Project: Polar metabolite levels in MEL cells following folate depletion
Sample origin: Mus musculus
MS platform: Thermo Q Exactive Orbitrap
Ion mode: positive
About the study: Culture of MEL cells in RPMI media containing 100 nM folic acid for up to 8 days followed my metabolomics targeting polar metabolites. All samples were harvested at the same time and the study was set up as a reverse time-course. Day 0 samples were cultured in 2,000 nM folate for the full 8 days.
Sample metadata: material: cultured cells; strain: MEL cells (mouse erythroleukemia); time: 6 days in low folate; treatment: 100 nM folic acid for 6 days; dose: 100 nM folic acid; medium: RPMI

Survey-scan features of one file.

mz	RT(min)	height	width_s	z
112.051	4.31	1.5e5	25	-
209.154	4.31	5.5e4	26	-
744.553	4.31	5.2e4	10	-
191.048	4.33	6.8e5	31	-
175.108	4.33	2.1e5	16	-
148.982	4.33	9.4e4	15	-
101.071	4.33	5.6e4	15	-
200.128	4.33	5.4e4	13	-
203.103	4.36	4.4e5	38	-
130.050	4.36	3.1e5	20	-
143.082	4.36	2.7e5	20	-
180.087	4.36	1.4e5	35	-
242.222	4.36	1.3e5	67	-
112.076	4.36	6.4e4	69	-
464.206	4.36	6.2e4	44	-
174.076	4.38	1.4e5	20	-
155.082	4.38	8.5e4	29	-
117.139	4.38	5.4e4	6	-
112.087	4.41	1.1e5	13	-
196.061	4.41	7.8e4	19	-
199.049	4.41	7.4e4	51	-
188.092	4.41	5.4e4	10	-
425.931	4.41	6.7e4	9	-
220.109	4.43	1.7e5	31	-
247.166	4.43	8.1e4	107	-
90.055	4.43	8.1e4	55	-
260.160	4.43	7.9e4	23	-
112.039	4.43	7.9e4	10	-
754.536	4.43	6.7e4	16	-
812.614	4.43	6.0e4	19	-
100.076	4.43	5.3e4	23	-
140.082	4.45	2.0e5	9	-
137.082	4.45	1.7e5	6	-
73.076	4.45	1.6e5	10	-
163.098	4.45	9.7e4	7	-
122.071	4.45	9.6e4	16	-
221.115	4.45	8.3e4	19	-
264.082	4.45	8.1e4	23	-
129.102	4.45	5.3e4	6	-
162.076	4.45	5.2e4	6	-
297.058	4.48	2.4e5	219	-
131.162	4.48	8.5e4	130	-
155.118	4.48	6.6e4	51	-
316.150	4.48	6.2e4	26	-
138.034	4.50	7.4e5	26	-
290.153	4.50	5.6e5	37	-
298.114	4.50	2.8e5	39	1
265.175	4.50	2.3e5	36	-
129.104	4.50	1.7e5	7	-
88.022	4.50	1.6e5	31	-
178.072	4.50	1.4e5	19	-
184.097	4.50	1.3e5	41	-
246.114	4.50	1.2e5	44	-
324.091	4.50	9.6e4	36	-
137.065	4.50	7.8e4	23	-
125.107	4.50	6.7e4	35	-
223.108	4.50	6.4e4	13	-
256.227	4.50	5.7e4	16	-
160.181	4.50	5.4e4	15	-
114.055	4.50	5.2e4	9	-
196.083	4.53	3.1e5	22	-
202.107	4.53	2.5e5	49	-
243.103	4.53	9.0e4	39	-
217.082	4.53	6.9e4	9	-
326.146	4.53	6.8e4	24	-
745.593	4.53	6.1e4	6	-
720.552	4.53	5.8e4	20	-
170.118	4.53	5.7e4	7	-
146.118	4.55	1.3e5	26	-
620.436	4.55	1.2e5	250	-
117.080	4.55	6.6e4	6	-
218.139	4.57	1.7e5	22	-
163.133	4.57	7.9e4	101	-
763.593	4.57	5.3e4	15	-
210.133	4.60	5.7e5	20	1
129.104	4.60	4.7e5	4	-
220.129	4.60	1.1e5	16	-
308.043	4.60	8.4e4	26	-
206.066	4.60	8.1e4	52	-
228.123	4.60	7.9e4	63	-
331.197	4.60	5.9e4	7	-
236.164	4.60	5.1e4	6	-
166.073	4.62	6.0e5	30	1
570.457	4.62	8.9e4	129	-
550.629	4.62	8.1e4	28	-
153.051	4.62	6.2e4	6	-
205.086	4.62	6.0e4	12	-
159.169	4.62	5.2e4	10	-
234.982	4.65	2.6e5	26	-
91.743	4.65	6.2e4	10	-
211.200	4.65	5.9e4	34	-
297.169	4.65	5.7e4	4	-
267.008	4.65	2.7e5	33	-
355.216	4.65	5.9e4	16	-
708.512	4.67	3.2e5	241	-
118.082	4.67	2.8e5	16	-
139.067	4.67	2.5e5	16	-
114.066	4.67	2.1e5	16	-
336.195	4.67	2.1e5	16	-
361.173	4.67	1.8e5	19	-
328.172	4.67	1.2e5	14	-
300.217	4.67	7.6e4	7	-
190.126	4.67	7.2e4	57	-
416.373	4.67	6.7e4	4	-
250.956	4.70	8.8e4	16	-
811.667	4.70	7.8e4	15	-
702.539	4.70	7.2e4	16	-
162.998	4.72	2.5e5	29	-
334.113	4.72	2.3e5	23	-
245.026	4.72	1.4e5	28	-
226.082	4.72	1.2e5	20	-
116.079	4.72	1.2e5	17	-
772.582	4.72	9.7e4	13	-
768.551	4.72	6.5e4	12	-
454.419	4.72	5.9e4	17	1
131.162	4.72	5.8e4	9	-
337.199	4.72	5.2e4	6	-
342.160	4.74	6.9e4	10	-
200.128	4.74	6.6e4	13	-
246.133	4.74	5.3e4	9	-
353.120	4.77	3.7e5	282	1
251.981	4.77	1.3e5	5	-
258.074	4.77	1.0e5	10	-
806.567	4.77	7.9e4	12	-
84.508	4.77	6.5e4	14	-
142.086	4.77	5.8e4	13	-
360.180	4.77	5.5e4	4	-
289.055	4.79	2.2e5	25	-
216.142	4.79	2.1e5	25	-
709.515	4.79	1.9e5	231	-
240.071	4.79	1.8e5	35	-
193.083	4.79	1.7e5	16	-
357.249	4.79	1.5e5	17	-
247.091	4.79	1.4e5	41	-
361.208	4.79	7.6e4	7	-
155.107	4.79	7.4e4	79	-
814.630	4.79	7.4e4	17	-
228.142	4.79	7.3e4	9	-
368.153	4.79	6.5e4	32	-
267.195	4.79	6.2e4	9	-
311.185	4.79	6.0e4	20	-
297.169	4.79	5.9e4	4	-
421.335	4.79	5.6e4	152	-
279.093	4.79	5.6e4	10	-
288.180	4.79	5.4e4	7	-
335.116	4.79	5.3e4	6	-
297.242	4.79	5.2e4	6	-
369.149	4.82	2.7e5	42	-
176.105	4.82	2.1e5	7	-
116.053	4.82	2.0e5	233	-
227.085	4.82	1.7e5	32	-
168.090	4.82	1.4e5	17	-
291.172	4.82	1.3e5	36	1
247.166	4.82	1.1e5	22	-
748.612	4.82	1.1e5	19	-
97.991	4.82	1.1e5	35	-
166.143	4.82	9.8e4	14	-
149.013	4.82	9.4e4	14	-
257.153	4.82	8.6e4	7	-
400.243	4.82	7.9e4	7	-
383.217	4.82	7.4e4	9	-
286.139	4.82	7.1e4	12	-
316.212	4.82	7.0e4	19	-
373.241	4.82	7.0e4	7	-
250.051	4.82	6.7e4	10	-
756.551	4.82	6.4e4	7	-
290.195	4.82	5.5e4	4	-
162.076	4.82	5.4e4	6	-
290.175	4.82	5.2e4	6	-
346.161	4.82	9.1e4	22	-
227.139	4.84	6.2e5	78	-
166.080	4.84	3.0e5	9	-
175.116	4.84	1.5e5	20	-
267.077	4.84	1.4e5	10	-
240.142	4.84	1.2e5	77	-
444.331	4.84	1.1e5	25	-
692.557	4.84	1.0e5	17	-
282.982	4.84	9.4e4	13	-
391.219	4.84	8.5e4	23	-
346.258	4.84	8.1e4	14	-
358.222	4.84	8.0e4	10	-
221.115	4.84	7.3e4	10	-
388.254	4.84	7.0e4	7	-
283.190	4.84	6.9e4	9	-
156.102	4.84	6.6e4	7	-
296.258	4.84	6.5e4	14	-
280.162	4.84	6.5e4	6	-
377.326	4.84	6.2e4	6	-
400.398	4.84	5.4e4	6	-
328.212	4.84	5.2e4	6	-
384.311	4.84	5.1e4	7	-
143.154	4.86	4.4e5	253	-
171.103	4.86	2.2e5	20	-
410.174	4.86	1.3e5	10	-
131.049	4.86	1.3e5	19	-
114.073	4.86	1.2e5	16	-
198.095	4.86	1.0e5	14	-
246.134	4.86	9.1e4	13	-
156.138	4.86	8.6e4	115	-
176.176	4.86	8.0e4	13	-
